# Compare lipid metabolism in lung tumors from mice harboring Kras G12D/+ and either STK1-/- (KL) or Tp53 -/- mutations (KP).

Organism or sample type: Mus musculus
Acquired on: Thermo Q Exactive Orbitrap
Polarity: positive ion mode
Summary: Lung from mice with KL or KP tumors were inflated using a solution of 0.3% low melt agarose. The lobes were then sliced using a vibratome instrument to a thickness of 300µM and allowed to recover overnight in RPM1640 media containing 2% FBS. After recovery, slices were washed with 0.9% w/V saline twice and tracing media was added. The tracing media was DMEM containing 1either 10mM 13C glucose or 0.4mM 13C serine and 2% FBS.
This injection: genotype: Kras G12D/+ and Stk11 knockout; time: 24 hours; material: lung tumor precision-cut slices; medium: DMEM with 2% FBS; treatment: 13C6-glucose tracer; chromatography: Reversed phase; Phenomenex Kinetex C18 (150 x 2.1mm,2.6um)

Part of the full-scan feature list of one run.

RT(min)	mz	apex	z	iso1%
4.66	317.211	2.5e6	1	22
4.66	357.204	1.9e6	1	25
4.66	299.201	1.7e6	1	20
4.75	378.212	2.3e6	1	17
4.81	282.204	9.9e6	1	15
4.82	362.217	1.9e6	1	17
4.87	418.244	1.2e6	1	19
4.94	250.178	1.0e6	1	20
4.96	516.209	2.1e6	1	25
4.97	343.188	8.9e5	1	15
5.00	449.149	1.3e6	1	18
5.00	466.176	9.8e5	1	20
5.05	404.207	2.8e6	1	25
5.05	409.162	2.3e6	1	23
5.05	446.229	1.7e6	1	22
5.05	425.136	9.6e5	1	22
5.07	378.212	9.2e6	1	19
5.07	383.168	1.3e6	1	17
5.12	300.290	1.9e6	1	20
5.21	263.201	9.0e6	1	20
5.21	303.193	4.6e6	1	18
5.21	327.008	1.9e6	1	10
5.22	313.237	1.4e6	1	20
5.32	302.305	2.3e6	1	19
5.37	734.570	2.1e6	1	41
5.37	732.549	1.0e6	1	38
5.46	433.332	2.7e6	1	30
5.53	431.316	1.8e6	1	29
5.59	344.280	2.4e6	1	19
5.60	319.224	8.1e6	1	20
5.60	326.199	1.5e6	1	16
5.60	446.241	1.2e6	1	18
5.60	409.175	1.1e6	1	18
5.60	690.499	9.6e5	1	39
5.61	387.193	8.0e6	1	19
5.61	381.251	1.4e6	1	20
5.62	402.343	1.4e6	1	19
5.64	646.473	1.4e6	1	34
5.65	289.180	1.0e6	1	20
5.66	311.126	2.1e6	1	14
5.66	685.583	2.0e6	1	40
5.67	602.447	1.8e6	1	30
5.67	332.279	1.3e6	1	19
5.69	270.315	2.4e6	1	19
5.70	558.421	1.9e6	1	31
5.72	271.274	2.2e6	1	17
5.73	327.232	2.7e6	1	24
5.73	253.216	2.4e6	1	20
5.73	288.253	1.6e6	1	17
5.74	293.209	3.7e6	1	17
5.74	294.206	1.1e6	1	17
5.74	514.395	2.0e6	1	25
5.74	367.224	8.8e5	1	25
5.75	440.277	1.1e6	1	19
5.78	285.221	1.5e6	1	21
5.79	343.225	6.3e6	1	23
5.80	470.369	2.1e6	1	22
5.81	327.078	1.2e6	1	20
5.84	253.214	2.3e6	1	13
5.84	426.342	1.9e6	1	21
5.84	279.195	1.0e6	1	17
5.85	355.152	2.2e6	1	14
5.85	323.267	2.1e6	1	17
5.85	328.215	2.0e6	1	14
5.88	748.541	1.5e6	1	21
5.89	291.195	6.4e6	1	20
5.89	305.247	2.0e6	1	20
5.89	331.188	1.8e6	1	19
5.89	430.888	1.6e6	1	10
5.89	382.316	1.2e6	1	16
5.89	370.295	1.2e6	1	22
5.90	600.468	1.9e6	1	27
5.90	616.176	1.4e6	1	36
5.90	329.247	9.4e5	1	23
5.91	484.384	9.3e5	1	26
5.92	355.215	7.4e6	1	17
5.92	377.197	3.8e6	1	15
5.92	556.442	3.5e6	1	30
5.92	704.515	2.4e6	1	35
5.92	297.240	2.3e6	1	18
5.92	372.241	2.0e6	1	17
5.92	399.179	1.8e6	1	15
5.92	355.284	1.4e6	1	22
5.92	636.399	1.3e6	1	31
5.93	275.258	9.9e6	1	16
5.93	304.300	6.8e6	1	24
5.93	292.284	4.6e6	1	17
5.93	592.372	1.9e6	1	26
5.94	285.290	7.8e6	1	17
5.94	512.416	6.1e6	1	28
5.94	473.345	1.5e6	1	26
5.94	468.389	9.3e6	1	25
5.94	421.223	6.4e6	1	18
5.94	548.346	2.8e6	1	25
5.94	341.266	1.2e6	1	21
5.94	321.263	1.1e6	1	20
5.94	480.271	9.5e5	1	21
5.95	380.337	1.1e7	1	20
5.95	424.363	1.0e7	1	22
5.95	416.268	9.1e6	1	19
5.95	504.320	8.8e6	1	23
5.95	363.310	6.1e6	1	21
5.95	465.249	3.8e6	1	22
5.95	429.318	2.6e6	1	21
5.95	399.241	1.6e6	1	17
5.95	443.205	1.5e6	1	19
5.95	407.337	1.4e6	1	21
5.95	385.292	1.4e6	1	18
5.96	660.489	3.0e6	1	36
5.97	440.358	9.9e5	1	21
5.98	311.258	3.1e6	1	19
6.01	616.463	3.5e6	1	29
6.01	437.374	1.1e6	1	30
6.01	277.237	1.7e6	1	16
6.02	335.165	1.6e6	1	17
6.02	269.248	1.5e6	1	18
6.02	299.258	1.2e6	1	22
6.03	357.147	1.3e6	1	17
6.04	288.253	1.8e6	1	16
6.04	274.274	1.5e6	1	16
6.04	496.267	1.4e6	1	23
6.05	572.437	3.6e6	1	29
6.05	466.293	3.3e6	1	24
6.05	469.303	1.1e6	1	18
6.05	493.303	1.0e6	1	21
6.06	512.275	1.3e6	1	22
6.09	528.411	3.9e6	1	27
6.11	465.261	3.3e6	1	23
6.11	483.272	3.2e6	1	26
6.11	307.263	2.4e6	1	22
6.11	505.254	2.1e6	1	23
6.12	447.251	1.3e6	1	25
6.13	492.308	2.8e6	-	-
6.14	546.309	1.6e6	1	26
6.15	484.384	4.0e6	1	26
6.16	489.298	2.3e6	1	22
6.18	355.224	1.5e6	1	16
6.20	417.336	5.2e6	1	31
6.20	331.263	2.0e6	1	25
6.20	354.231	9.8e5	1	16
6.21	440.358	3.6e6	1	23
6.21	289.154	2.3e6	1	12
6.21	421.232	1.1e6	1	19
6.22	509.287	2.5e6	1	27
6.22	531.269	2.1e6	1	24
6.22	533.337	1.1e6	1	28
6.22	337.273	7.4e6	1	22
6.22	383.204	1.3e6	1	23
6.22	259.154	1.1e6	1	12
6.22	491.277	9.1e5	1	26
6.23	361.222	4.9e6	1	20
6.23	313.143	2.1e6	1	23
6.23	579.269	1.1e6	1	29
6.23	533.287	9.1e5	-	-
6.24	603.292	7.3e6	1	31
6.24	627.292	5.9e6	1	37
6.24	621.303	4.2e6	1	29
6.24	385.273	3.6e6	1	24
6.24	579.292	3.4e6	1	29
6.24	361.273	3.1e6	1	22
6.24	643.285	2.0e6	1	31
6.24	667.285	2.0e6	1	35
6.24	597.303	2.0e6	1	31
6.24	476.303	1.6e6	1	23
6.24	624.313	9.8e5	1	31
6.24	335.125	9.2e5	1	20
6.24	304.289	8.9e5	1	20
6.25	645.303	3.1e6	1	28
6.25	606.302	1.9e6	1	25
6.25	458.292	1.7e6	1	25
6.26	718.531	1.1e6	1	38
6.27	546.282	5.6e6	1	26
6.27	396.332	2.7e6	1	20
6.27	522.282	2.0e6	1	28
6.28	570.282	4.9e6	1	28
6.29	481.352	4.6e6	1	37
6.29	479.345	4.2e6	-	-
6.29	483.358	3.0e6	1	18
6.29	477.338	3.0e6	-	-
6.29	474.328	1.6e6	-	-
6.29	490.290	9.7e6	1	23
6.29	279.159	7.0e6	1	18
6.29	301.141	3.5e6	1	17
6.29	478.341	3.3e6	-	-
6.29	480.348	2.7e6	-	-
6.29	476.335	2.4e6	-	-
6.29	493.300	1.1e6	1	24
6.29	485.365	9.5e5	-	-
6.30	273.185	3.5e6	1	20
6.30	475.331	1.6e6	-	-
6.30	385.306	1.1e6	1	22
6.31	339.289	1.3e6	1	25
6.32	298.347	6.5e6	1	20
6.32	596.355	2.0e6	1	27
6.32	674.504	2.0e6	1	37
6.34	335.279	1.8e6	1	20
6.34	352.305	1.2e6	1	19
6.34	498.282	1.1e6	-	-
6.35	509.287	1.0e7	1	27
6.35	491.276	8.8e6	1	25
6.35	539.277	6.2e6	1	30
6.35	557.287	5.8e6	1	31
6.35	515.276	3.5e6	1	29
6.35	473.266	3.4e6	1	29
6.35	533.287	2.9e6	1	29
6.35	555.269	1.2e6	-	-
6.35	545.296	1.0e6	1	27
6.36	531.269	3.3e6	1	26
6.36	630.478	2.9e6	1	33
6.36	610.371	2.7e6	1	33
6.36	579.269	2.6e6	1	28
6.36	741.646	1.5e6	1	47
6.36	515.307	9.9e5	-	-
6.36	563.307	9.1e5	1	31
6.39	393.308	6.7e6	1	23
6.39	480.308	1.3e6	1	27
6.41	430.375	1.6e6	1	21
6.42	586.452	3.5e6	1	31
6.42	420.310	2.5e6	1	29
6.42	542.324	3.3e6	1	32
6.42	291.253	2.4e6	1	17
6.42	507.268	1.2e6	-	-
6.43	485.287	1.6e6	1	30
6.43	467.278	8.9e5	-	-
6.44	313.273	9.1e6	1	20
6.45	416.337	2.5e6	1	22
6.45	506.264	2.2e6	-	-
6.45	527.356	1.6e6	1	24
6.45	316.283	1.6e6	1	19
6.46	483.358	8.6e6	1	18
6.46	478.341	8.3e6	-	-
6.46	477.338	8.3e6	-	-
6.46	480.348	8.1e6	-	-
6.46	476.334	6.7e6	-	-
6.46	475.331	4.9e6	-	-
6.46	474.327	4.2e6	-	-
6.46	493.300	3.8e6	-	-
6.46	485.365	3.3e6	1	5
6.46	450.297	9.6e5	1	27
6.47	558.302	2.5e6	-	-
6.47	576.313	1.1e6	1	32
6.48	573.303	6.6e6	1	24
6.49	542.426	3.8e6	1	28
6.49	595.285	1.4e6	1	25
6.49	276.289	2.0e6	1	21
6.49	356.246	1.2e6	1	15
6.50	498.282	5.3e6	1	25
6.51	638.402	1.2e6	1	35
6.52	398.326	9.2e6	1	25
6.54	426.261	4.1e6	1	21
6.54	524.298	2.0e6	1	29
6.54	429.271	9.0e5	1	23
6.55	498.399	3.2e6	1	27
6.55	519.316	1.4e6	1	20
6.55	532.280	1.2e6	-	-
6.56	553.372	1.2e6	1	28
6.58	545.334	2.4e6	1	27
6.58	564.306	1.2e6	1	39
6.58	277.216	1.1e6	1	20
6.59	449.266	8.2e6	1	23
6.59	303.289	3.5e6	1	18
6.59	383.246	2.4e6	1	17
6.59	455.286	1.9e6	1	19
6.59	280.263	1.1e6	1	20
6.59	584.473	1.1e6	1	32
6.60	507.269	5.6e6	1	22
6.60	452.277	4.3e6	1	21
6.60	473.297	3.6e6	1	16
6.60	491.308	3.3e6	-	-
6.60	320.316	2.4e6	1	16
6.60	316.284	1.9e6	1	17
6.60	540.447	1.8e6	1	30
6.60	298.274	1.3e6	-	-
6.60	400.272	1.1e6	1	25
6.61	454.374	3.1e6	1	23
6.61	521.334	1.3e6	1	27
6.61	513.289	9.0e5	-	-
6.62	496.420	2.3e6	1	29
6.62	652.418	2.0e6	1	35
6.62	576.377	9.1e5	1	29
6.63	532.351	3.0e6	1	22
6.63	303.232	1.4e6	1	22
6.63	339.289	5.8e6	1	20
6.63	488.325	4.9e6	1	21
6.63	364.342	4.2e6	1	19
6.63	444.299	3.4e6	1	22
6.63	347.315	3.2e6	1	22
6.63	408.368	3.2e6	1	25
6.63	452.394	2.9e6	1	22
6.63	511.302	1.4e6	1	25
6.63	391.341	1.3e6	1	26
6.63	449.254	1.2e6	1	18
6.64	332.331	9.8e6	1	23
6.64	386.326	9.0e5	1	27
6.65	581.308	3.3e6	1	30
6.65	500.276	2.1e6	1	29
6.65	599.319	2.0e6	-	-
6.68	487.356	2.1e6	1	23
6.68	509.374	1.4e6	1	30
6.68	485.334	1.2e6	-	-
6.69	482.324	1.0e7	1	24
6.69	410.347	2.2e6	1	18
6.69	507.367	1.3e6	-	-
6.69	506.364	9.7e5	-	-
6.69	511.381	9.5e5	1	27
6.69	508.370	9.2e5	-	-
6.70	524.298	6.5e6	1	28
6.71	546.400	1.0e6	-	-
6.72	403.232	2.6e6	1	20
6.72	329.159	1.1e6	1	21
6.73	532.280	3.7e6	-	-
6.74	666.434	7.2e6	1	33
6.75	553.372	2.3e6	1	25
6.76	519.316	4.9e6	1	20
6.76	455.287	3.3e6	1	18
6.76	688.415	1.5e6	1	48
6.78	474.259	1.4e6	1	22
6.78	349.294	1.3e6	1	17
6.78	366.321	1.1e6	1	22
6.78	502.373	9.3e5	-	-
6.79	511.303	8.7e6	1	26
6.79	493.293	7.0e6	-	-
6.79	339.289	3.7e6	1	22
6.79	475.282	3.0e6	1	23
6.79	533.284	2.6e6	1	23
6.81	424.342	9.1e6	1	26
6.81	559.324	4.8e6	1	24
6.81	545.332	2.2e6	1	21
6.81	332.321	1.1e6	1	20
6.84	574.339	2.0e6	1	34
6.84	600.467	9.4e5	1	38
6.85	566.321	9.3e6	1	30
6.85	571.349	6.8e6	1	26
6.85	592.350	1.1e6	1	28
6.86	448.342	7.5e6	1	28
6.86	569.332	1.2e6	1	33
6.87	485.334	6.4e6	1	22
6.87	313.321	3.2e6	-	-
6.87	452.313	1.6e6	1	25
6.87	476.311	1.4e6	1	27
6.88	509.337	1.8e6	1	26
6.88	305.268	1.5e6	1	18
6.88	320.258	9.9e5	1	21
6.89	504.306	6.7e6	1	24
6.89	517.330	2.7e6	1	28
6.90	556.441	1.3e6	1	33
6.90	500.274	1.1e6	1	21
6.91	478.293	8.7e6	1	25
6.91	481.303	1.6e6	-	-
6.92	357.331	1.3e6	1	21
6.93	508.339	2.4e6	-	-
6.93	382.262	1.1e6	1	19
6.94	526.292	1.1e7	1	30
6.94	529.302	2.9e6	1	27
6.94	524.274	2.3e6	1	25
6.94	277.216	1.4e6	1	20
6.95	505.302	3.1e6	1	27
6.95	412.282	2.1e6	1	18
6.95	284.294	1.5e6	1	18
6.95	548.274	1.2e6	1	28
6.95	348.274	9.5e5	1	17
6.96	410.266	6.5e6	1	21
6.96	445.308	4.8e6	1	20
6.97	311.294	2.3e6	1	20
6.97	579.387	9.2e5	1	27
6.98	486.324	2.6e6	1	25
6.98	504.334	2.6e6	1	30
6.98	512.416	1.6e6	1	34
6.98	593.331	1.5e6	1	27
7.00	332.320	1.0e6	1	23
7.02	606.295	1.1e6	-	-
7.03	326.378	6.8e6	1	20
7.03	443.326	1.1e6	1	33
7.03	592.328	9.2e5	-	-
7.04	582.295	1.5e6	-	-
7.04	558.295	1.4e6	1	37
7.04	428.316	1.1e6	1	23
7.05	603.387	9.9e5	1	29
7.06	341.305	2.3e6	1	22
7.07	356.315	1.3e6	1	24
7.08	480.345	1.9e6	1	28
7.08	468.389	1.8e6	1	30
7.08	548.274	1.5e6	1	27
7.08	422.324	1.1e6	1	26
7.09	529.302	9.0e6	1	28
7.09	570.355	3.0e6	1	18
7.09	524.274	1.9e6	1	28
7.10	481.303	4.5e6	1	23
7.11	505.302	9.2e6	1	25
7.11	412.382	9.0e5	1	29
7.11	509.383	7.6e6	1	54
7.11	511.390	7.2e6	1	34
7.11	507.376	5.3e6	-	-
7.11	513.396	4.9e6	1	18
7.11	508.379	4.5e6	-	-
7.11	506.373	3.6e6	-	-
7.11	503.362	1.7e6	-	-
7.11	515.403	1.6e6	-	-
7.12	508.339	5.4e6	1	26
7.12	505.369	3.2e6	-	-
